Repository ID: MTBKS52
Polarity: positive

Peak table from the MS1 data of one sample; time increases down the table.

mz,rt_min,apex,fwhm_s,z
452.228,11.54,2.0e1,5,-
145.951,11.55,1.7e1,3,-
470.229,11.56,1.8e1,5,-
467.116,11.56,1.5e1,4,-
542.311,11.57,3.5e1,7,-
488.232,11.57,2.7e1,5,-
243.881,11.57,1.9e1,5,-
460.271,11.57,1.2e1,8,-
117.961,11.57,1.2e1,6,-
128.949,11.58,4.8e1,15,-
313.227,11.58,1.0e1,6,-
412.209,11.59,1.3e1,7,-
101.506,11.59,1.1e1,6,-
111.980,11.61,2.4e1,16,-
532.336,11.61,1.9e1,3,-
259.199,11.61,1.3e1,4,-
527.236,11.63,4.2e1,5,-
490.266,11.64,1.2e1,2,-
156.992,11.64,1.0e1,4,-
489.255,11.64,2.6e1,3,-
280.231,11.64,1.3e1,5,-
505.244,11.66,1.9e1,8,-
261.217,11.67,2.7e1,10,-
113.011,11.67,1.9e1,5,-
601.256,11.67,1.8e1,11,-
117.956,11.67,1.5e1,9,-
288.626,11.67,1.3e1,5,-
287.116,11.67,1.0e1,4,-
469.225,11.68,5.6e1,6,-
140.997,11.68,2.6e1,3,-
243.888,11.68,1.7e1,5,-
488.243,11.69,3.5e1,7,-
507.270,11.69,2.6e1,4,-
561.178,11.69,1.8e1,4,-
454.269,11.70,1.0e1,4,-
335.253,11.70,5.9e1,10,-
139.986,11.70,5.2e1,9,-
480.300,11.70,1.5e1,4,-
142.991,11.70,1.4e1,2,-
579.276,11.72,6.6e1,9,-
1102.556,11.72,1.5e1,7,-
165.985,11.73,1.8e1,4,-
1103.766,11.73,1.6e1,7,-
159.963,11.73,1.2e1,4,-
523.258,11.74,2.6e1,7,-
497.312,11.74,2.1e1,6,-
100.010,11.74,1.3e1,6,-
140.949,11.75,1.8e1,7,-
1115.011,11.75,1.3e1,4,-
241.879,11.75,3.5e1,7,-
580.279,11.75,2.0e1,5,-
157.079,11.75,1.6e1,6,-
144.980,11.76,1.2e1,4,-
284.910,11.76,1.0e1,3,-
632.173,11.77,1.8e1,4,-
637.199,11.77,1.1e1,3,-
366.363,11.78,3.3e1,7,-
1114.513,11.79,1.1e1,3,-
568.215,11.80,1.6e1,3,-
522.277,11.80,4.5e1,4,-
1102.799,11.80,2.1e1,3,-
165.984,11.81,2.0e1,7,-
100.008,11.81,1.7e1,6,-
415.293,11.81,1.3e1,4,-
539.293,11.83,1.1e1,4,-
101.071,11.83,1.1e1,4,-
1103.068,11.83,1.1e1,3,-
112.516,11.84,2.0e1,11,-
279.227,11.85,3.6e1,8,-
1104.029,11.85,1.8e1,5,-
159.967,11.85,1.2e1,6,-
140.956,11.86,1.8e1,6,-
141.954,11.86,6.1e1,6,-
243.881,11.86,2.2e1,8,-
157.077,11.86,1.4e1,5,-
1104.558,11.86,1.2e1,4,-
1103.535,11.87,2.3e1,6,-
140.994,11.88,3.2e1,12,-
112.962,11.88,1.3e1,4,-
171.984,11.88,1.2e1,3,-
572.418,11.89,1.3e1,6,-
139.984,11.90,6.0e1,12,-
484.385,11.90,4.1e1,4,-
115.963,11.90,3.2e1,23,-
111.980,11.90,1.5e1,9,-
313.234,11.91,6.2e1,5,-
184.981,11.91,4.4e1,16,-
111.518,11.91,3.8e1,33,-
1116.754,11.91,1.0e1,5,-
143.958,11.91,4.9e1,40,-
489.319,11.91,4.3e1,7,-
113.013,11.91,1.8e1,11,-
1102.793,11.91,1.7e1,3,-
101.068,11.91,1.3e1,17,-
415.294,11.92,3.1e1,3,-
223.986,11.93,2.4e1,12,-
165.980,11.93,1.9e1,7,-
144.979,11.93,1.5e1,3,-
241.884,11.94,3.9e1,5,-
467.355,11.94,1.6e1,10,-
484.375,11.95,4.6e1,15,-
140.996,11.95,1.9e1,4,-
100.009,11.95,1.3e1,8,-
522.271,11.96,4.5e1,3,-
112.513,11.96,1.8e1,11,-
441.378,11.97,1.1e1,5,-
110.016,11.97,4.9e1,137,-
396.320,11.97,4.1e1,9,-
533.358,11.97,2.4e1,8,-
498.394,11.97,2.2e1,3,-
1104.022,11.97,1.7e1,3,-
1114.527,11.97,1.0e1,5,-
440.349,11.98,5.1e1,10,-
528.400,11.98,3.0e1,12,-
393.311,11.98,1.1e1,5,-
111.515,11.99,3.9e1,16,-
459.318,11.99,2.5e1,6,-
128.952,12.00,3.5e1,5,-
380.324,12.00,3.0e1,6,-
490.334,12.00,1.9e1,3,-
322.283,12.01,1.7e1,6,-
182.965,12.02,4.6e1,3,-
349.285,12.02,2.1e1,7,-
367.379,12.02,1.4e1,5,-
379.300,12.02,4.3e1,8,-
572.418,12.02,1.9e1,4,-
243.884,12.03,1.8e1,4,-
140.951,12.03,1.4e1,3,-
327.249,12.04,2.5e1,6,-
137.958,12.04,1.3e1,12,-
467.349,12.05,1.5e1,4,-
580.294,12.05,1.0e1,4,-
503.347,12.06,2.2e1,3,-
577.386,12.06,1.1e1,3,-
371.276,12.07,5.7e1,4,-
291.251,12.08,2.2e1,6,-
128.948,12.09,3.9e1,8,-
145.946,12.09,2.2e1,6,-
416.292,12.10,1.4e1,4,-
489.325,12.11,5.2e1,10,-
130.964,12.11,2.6e1,7,-
403.286,12.11,1.2e1,3,-
379.302,12.12,4.2e1,7,-
186.957,12.13,5.5e1,5,-
113.013,12.13,2.4e1,12,-
125.957,12.13,1.1e1,4,-
396.331,12.13,3.5e1,3,-
459.327,12.13,3.1e1,9,-
349.295,12.13,2.1e1,5,-
149.955,12.13,1.1e1,4,-
243.876,12.14,2.2e1,6,-
241.879,12.15,3.1e1,5,-
423.313,12.15,2.1e1,3,-
327.249,12.16,3.7e1,5,-
140.952,12.16,2.1e1,5,-
100.011,12.16,1.7e1,8,-
269.201,12.17,2.4e1,3,-
145.955,12.17,2.0e1,4,-
165.991,12.17,1.8e1,4,-
380.321,12.18,2.4e1,7,-
336.286,12.19,3.3e1,5,-
130.968,12.19,2.5e1,5,-
113.012,12.19,1.8e1,4,-
440.350,12.20,5.5e1,5,-
489.335,12.20,5.0e1,7,-
484.384,12.20,3.9e1,5,-
108.959,12.20,1.3e1,11,-
113.961,12.21,4.9e1,5,-
459.315,12.21,2.8e1,3,-
352.308,12.21,1.4e1,4,-
415.295,12.23,6.4e1,15,-
327.244,12.23,4.6e1,13,-
113.015,12.23,2.2e1,6,-
111.980,12.23,1.9e1,5,-
446.310,12.24,2.0e1,3,-
153.963,12.24,1.2e1,5,-
141.957,12.24,6.0e1,7,-
137.961,12.24,1.2e1,4,-
178.988,12.24,1.1e1,5,-
115.963,12.25,3.6e1,29,-
126.964,12.25,1.0e1,4,-
580.286,12.25,1.0e1,4,-
101.504,12.26,1.1e1,10,-
371.270,12.27,5.6e1,10,-
372.281,12.27,1.5e1,3,-
455.279,12.28,2.8e1,5,-
165.985,12.28,2.2e1,5,-
137.966,12.28,2.0e1,4,-
111.975,12.29,1.6e1,5,-
459.316,12.30,2.1e1,2,-
145.948,12.30,2.7e1,8,-
100.007,12.30,1.7e1,7,-
142.960,12.30,1.0e1,4,-
144.981,12.32,1.1e1,9,-
497.328,12.33,5.4e1,7,-
415.298,12.34,3.4e1,6,-
493.313,12.34,1.5e1,4,-
243.884,12.35,2.3e1,3,-
112.515,12.35,3.0e1,18,-
142.990,12.36,1.6e1,5,-
